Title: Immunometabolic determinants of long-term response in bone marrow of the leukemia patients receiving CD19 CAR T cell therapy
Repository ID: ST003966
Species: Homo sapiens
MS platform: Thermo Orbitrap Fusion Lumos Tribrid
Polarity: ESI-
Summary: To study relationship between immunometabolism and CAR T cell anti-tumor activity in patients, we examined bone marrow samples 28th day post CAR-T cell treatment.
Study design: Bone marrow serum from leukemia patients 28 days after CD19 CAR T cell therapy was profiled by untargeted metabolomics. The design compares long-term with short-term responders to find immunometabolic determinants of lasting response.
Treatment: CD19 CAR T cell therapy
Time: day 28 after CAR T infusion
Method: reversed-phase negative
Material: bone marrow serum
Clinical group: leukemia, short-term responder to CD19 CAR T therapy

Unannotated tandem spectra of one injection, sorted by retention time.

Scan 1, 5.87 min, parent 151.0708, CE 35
mass|INTENSITY
151.0701|9
106.0770|77
88.0665|100
86.0509|45
44.9978|4

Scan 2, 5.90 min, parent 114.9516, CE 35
mass|INTENSITY
114.9510|100
97.9308|40
71.0137|7
68.9953|39
47.0020|21
44.9978|15
41.9981|11

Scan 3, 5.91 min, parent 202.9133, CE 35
mass|INTENSITY
129.0035|46
116.0501|100
75.0048|69
74.0243|87
57.0343|52
56.8896|46
44.9978|87
44.0302|45

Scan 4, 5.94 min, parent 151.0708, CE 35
mass|INTENSITY
151.0700|11
106.0770|66
88.0665|100
86.0509|35
68.0747|3
53.9946|2
44.9978|8

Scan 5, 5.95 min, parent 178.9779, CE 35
mass|INTENSITY
134.9873|26
122.0355|4
95.9645|3
92.9954|7
90.9976|45
90.9241|6
84.9902|7
79.0172|3
68.9954|4
59.0136|4
47.0078|22
44.9978|100

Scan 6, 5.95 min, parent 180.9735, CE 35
mass|INTENSITY
136.9829|20
119.0502|4
112.9849|6
92.9933|41
92.9195|27
90.9038|7
72.9926|2
68.9953|7
49.0035|28
44.9977|100

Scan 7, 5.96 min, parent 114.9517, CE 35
mass|INTENSITY
114.9510|100
97.9308|50
68.9953|45
53.9648|5
47.0020|23
44.9977|24
42.9477|6
41.9981|8

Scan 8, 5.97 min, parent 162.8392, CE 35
mass|INTENSITY
162.8383|84
135.1786|13
134.9130|37
118.9919|100
118.9179|48
113.0070|14
111.0987|12
92.9952|45
44.9977|65

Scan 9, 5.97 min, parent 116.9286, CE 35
mass|INTENSITY
116.9279|51
99.9252|100
73.0290|11
71.0498|10
59.0134|2

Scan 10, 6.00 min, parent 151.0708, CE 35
mass|INTENSITY
151.0701|11
130.1302|3
112.0215|3
109.0403|3
108.0323|9
106.0770|64
103.9999|3
88.0665|100
87.9540|3
86.0508|36
72.0368|3
70.0854|3
60.0072|2
51.0051|3
44.9979|3
41.9982|5

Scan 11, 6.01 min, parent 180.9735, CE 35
mass|INTENSITY
136.9829|17
112.9851|6
92.9933|43
92.9195|27
90.9038|6
68.9953|6
49.0035|25
44.9978|100

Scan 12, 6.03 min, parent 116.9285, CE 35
mass|INTENSITY
116.9279|67
99.9252|100
73.0290|11
71.0498|10
59.0134|2

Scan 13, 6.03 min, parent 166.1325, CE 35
mass|INTENSITY
166.1317|9
124.1212|100
122.1420|7
41.0028|3

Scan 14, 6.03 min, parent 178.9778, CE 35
mass|INTENSITY
135.9690|2
134.9872|22
122.0355|4
108.9899|5
92.9952|8
90.9976|44
90.9243|5
68.9954|5
59.0136|4
47.0078|22
44.9977|100

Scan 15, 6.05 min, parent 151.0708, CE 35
mass|INTENSITY
151.0700|13
106.0770|71
88.0665|100
86.0508|34
47.0259|3
44.9978|7
41.9982|4

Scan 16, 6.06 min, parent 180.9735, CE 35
mass|INTENSITY
136.9829|18
136.9092|3
112.9852|4
92.9933|47
92.9195|27
90.9038|5
68.9953|8
49.0035|25
44.9977|100

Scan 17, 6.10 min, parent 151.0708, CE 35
mass|INTENSITY
151.0701|9
136.0157|4
132.1562|3
109.1028|3
106.9169|3
106.0770|73
88.0665|100
86.0508|47
73.0794|3
44.9978|5
41.9982|3

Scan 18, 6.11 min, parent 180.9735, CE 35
mass|INTENSITY
180.9721|2
136.9829|15
112.9851|4
92.9932|45
92.9194|29
90.9038|6
68.9953|4
49.0035|27
44.9977|100

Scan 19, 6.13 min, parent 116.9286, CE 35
mass|INTENSITY
116.9279|57
99.9252|100
73.0290|12
71.0498|6

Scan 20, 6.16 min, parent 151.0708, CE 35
mass|INTENSITY
151.0700|10
148.8080|3
139.8568|3
106.0770|75
98.9723|3
88.0665|100
86.0508|38
65.0958|3
44.9977|5

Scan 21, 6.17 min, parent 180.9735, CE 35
mass|INTENSITY
136.9829|18
112.9851|5
92.9932|44
92.9195|32
90.9039|5
68.9953|7
49.0035|26
44.9977|100

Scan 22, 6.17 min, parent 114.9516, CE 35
mass|INTENSITY
114.9510|100
99.9412|6
97.9308|61
75.0995|6
68.9953|37
66.9985|7
47.0020|23
44.9977|28
41.9982|16

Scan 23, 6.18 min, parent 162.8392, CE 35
mass|INTENSITY
162.8383|54
134.9132|28
118.9919|100
118.9181|29
101.0246|10
92.9952|28
78.0116|9
68.9954|10
62.0795|9
44.9977|46

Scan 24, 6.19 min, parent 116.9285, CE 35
mass|INTENSITY
116.9279|57
99.9252|100
73.0290|9
71.0498|7

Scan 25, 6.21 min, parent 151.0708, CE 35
mass|INTENSITY
151.0700|10
137.8585|3
107.0497|4
106.0770|59
105.9125|3
98.1173|3
95.9251|3
88.0665|100
86.0508|39
82.0098|3
44.9978|7
44.0135|3
41.9981|3

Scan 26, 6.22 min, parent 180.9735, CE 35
mass|INTENSITY
136.9829|23
136.9093|3
112.9850|5
93.0342|2
92.9932|48
92.9194|31
90.9038|5
68.9953|7
49.0035|31
44.9977|100

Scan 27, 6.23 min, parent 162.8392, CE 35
mass|INTENSITY
162.8384|34
134.9134|14
118.9919|100
118.9179|32
92.9952|33
74.9535|11
49.9034|8
44.9977|41

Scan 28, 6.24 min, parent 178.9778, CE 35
mass|INTENSITY
150.1403|3
140.8608|3
134.9872|27
92.9952|11
90.9976|43
84.9904|5
72.0613|3
68.9954|7
59.0134|4
47.0078|26
44.9977|100

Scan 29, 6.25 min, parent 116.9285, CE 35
mass|INTENSITY
116.9279|57
99.9252|100
73.0290|9
71.0497|6

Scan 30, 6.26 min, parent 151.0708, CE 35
mass|INTENSITY
151.0700|11
106.0770|73
106.0290|3
88.0665|100
86.0509|46
63.0031|3
44.9979|5

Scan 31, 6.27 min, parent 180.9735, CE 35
mass|INTENSITY
136.9829|21
136.9090|3
112.9849|5
92.9932|45
92.9194|27
90.9039|7
68.9953|7
49.0035|31
44.9977|100

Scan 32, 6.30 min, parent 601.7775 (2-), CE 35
mass|INTENSITY
983.4557|5
965.4446|1
601.7751|100
593.2717|6
592.7700|23
583.7647|2
554.2675|6
523.7238|1
512.2463|2
500.2304|3
497.2457|1
491.7257|2
491.2249|8
478.2350|1
470.2138|1
443.2361|3
401.2154|1
386.2148|1
330.1821|1
276.6301|1
272.1721|1
269.1645|1
255.6193|1
241.0937|4
202.0828|11
184.0722|30
178.2995|2
173.1039|4
167.0457|1
166.0617|20
158.0931|1
141.0665|1
131.0822|4
128.0349|1
127.0509|2
96.0088|3

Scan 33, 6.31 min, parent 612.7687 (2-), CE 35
mass|INTENSITY
1005.4368|2
820.3326|1
612.7655|100
604.2621|4
603.7607|18
591.7554|1
577.2489|1
576.2493|9
559.2213|1
554.2675|2
534.2277|2
519.2280|3
511.2204|1
502.2122|1
489.2256|1
481.2049|1
462.2074|2
453.7075|1
443.2367|1
434.1750|1
408.1966|1
321.0804|1
263.0753|1
241.0936|2
224.0647|4
202.0828|8
184.0722|18
179.0433|2
173.1040|2
166.0618|12
149.6312|1
149.6215|1
149.6116|1
131.0822|2
127.0509|1
96.0088|2

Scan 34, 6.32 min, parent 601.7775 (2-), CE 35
mass|INTENSITY
985.4616|6
984.4586|17
966.4496|4
603.2794|15
594.2736|4
593.7731|39
593.2720|87
584.7683|5
584.2665|9
555.2704|10
554.2681|12
513.2491|4
512.2463|4
501.2333|3
500.7321|10
492.2276|9
491.7266|25
491.2253|5
444.2391|3
443.2361|5
386.2150|3
276.6302|3
241.0938|14
203.0862|5
202.0829|35
185.0757|17
184.0723|100
173.1040|13
167.0652|11
167.0458|4
166.0618|70
141.0666|3
131.0822|14
128.0349|3
127.0510|9
96.0088|10

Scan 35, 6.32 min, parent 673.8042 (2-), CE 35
mass|INTENSITY
984.4585|1
983.4568|4
965.4468|2
673.8022|100
665.2990|7
664.7977|15
656.2933|1
655.7918|2
652.7922|1
643.7866|1
595.7520|1
554.2679|4
512.2465|1
500.2301|1
497.2469|1
491.2254|2
443.2368|2
386.2151|1
346.1363|5
328.1258|1
298.1153|4
241.0938|5
224.0672|1
185.0564|1
184.0724|16
180.0775|1
173.1041|2
167.0459|2
166.0619|4
160.0725|1
143.0459|1
131.0823|3
130.0619|2
128.0350|3
127.0510|2
96.0089|1

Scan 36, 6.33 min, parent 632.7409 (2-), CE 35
mass|INTENSITY
1027.3729|2
1009.3589|4
991.3499|3
657.1797|3
632.7386|20
624.2339|7
623.7328|25
623.2849|2
623.2358|3
615.2289|24
614.7281|100
614.2307|13
613.2667|7
606.2239|16
605.7230|58
605.2249|9
597.2159|3
596.7172|12
593.7181|3
584.7123|5
580.1733|5
575.7068|3
554.2664|5
520.1411|3
513.1807|4
504.1787|3
272.0145|3
202.0828|7
185.0757|2
184.0722|56
178.2927|9
173.1039|4
166.0617|25
131.0822|5
127.0509|4
96.0088|3

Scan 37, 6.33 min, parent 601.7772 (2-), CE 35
mass|INTENSITY
985.4625|10
817.8387|4
746.0680|5
603.7814|6
603.2791|100
594.2727|26
593.7722|66
568.7656|4
555.2687|6
492.2269|12
491.7273|7
481.3699|4
308.3474|4
241.0935|9
235.3421|5
233.4732|4
229.6042|4
202.0824|18
185.0752|11
184.0718|49
178.2997|29
178.2899|11
173.1037|7
167.0650|8
166.0614|38
156.3859|3
145.0305|3
134.9869|3
131.0821|9
127.0505|6
118.3521|3
118.0924|3
114.1525|3
111.6659|2
108.7102|3
105.8832|3

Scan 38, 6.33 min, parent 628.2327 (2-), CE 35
mass|INTENSITY
833.9440|4
772.7431|4
628.2310|100
619.7271|20
619.2254|83
618.7292|7
554.2667|7
428.4723|4
339.7544|3
254.2539|3
245.1748|3
241.0935|4
211.2181|4
202.0826|6
184.0721|28
178.3000|26
178.2902|12
172.9905|3
166.2890|3
166.0614|8
131.0818|7
119.7738|2
116.9925|2
113.6129|3
108.9575|3
98.6083|2
93.7959|2
91.5734|2
87.5940|2

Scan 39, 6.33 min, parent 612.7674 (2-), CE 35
mass|INTENSITY
1006.4412|13
614.2679|22
604.7626|35
604.2623|85
592.2586|6
577.2521|29
576.2493|36
555.2672|7
554.2693|9
520.2305|10
519.2275|11
511.7206|9
502.7176|6
462.2070|10
263.0755|6
241.0931|7
224.0644|20
203.0859|5
202.0824|48
185.0753|20
184.0719|100
179.0432|9
178.2992|6
173.1037|9
172.9906|6
167.0649|7
166.0614|71
149.6389|11
149.6294|17
149.6194|23
149.6094|14
149.6000|9
131.0819|12
128.0348|6
127.0506|10
96.0085|12

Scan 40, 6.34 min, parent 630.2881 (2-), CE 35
mass|INTENSITY
984.4552|1
983.4543|5
965.4453|1
630.2853|100
621.7817|5
621.2806|20
612.7697|1
612.2754|2
609.2729|1
554.2672|5
552.2362|1
512.2455|2
500.2297|2
497.2465|1
491.7258|1
491.2246|5
443.2361|2
401.2156|1
386.2148|1
276.6302|1
259.1040|5
241.0936|17
223.0831|3
197.1038|1
185.0563|1
184.0722|7
178.2926|1
173.1039|3
167.0458|4
166.0618|2
131.0822|3
128.0349|2
127.0509|8
124.0400|1
113.0353|5
96.0088|2
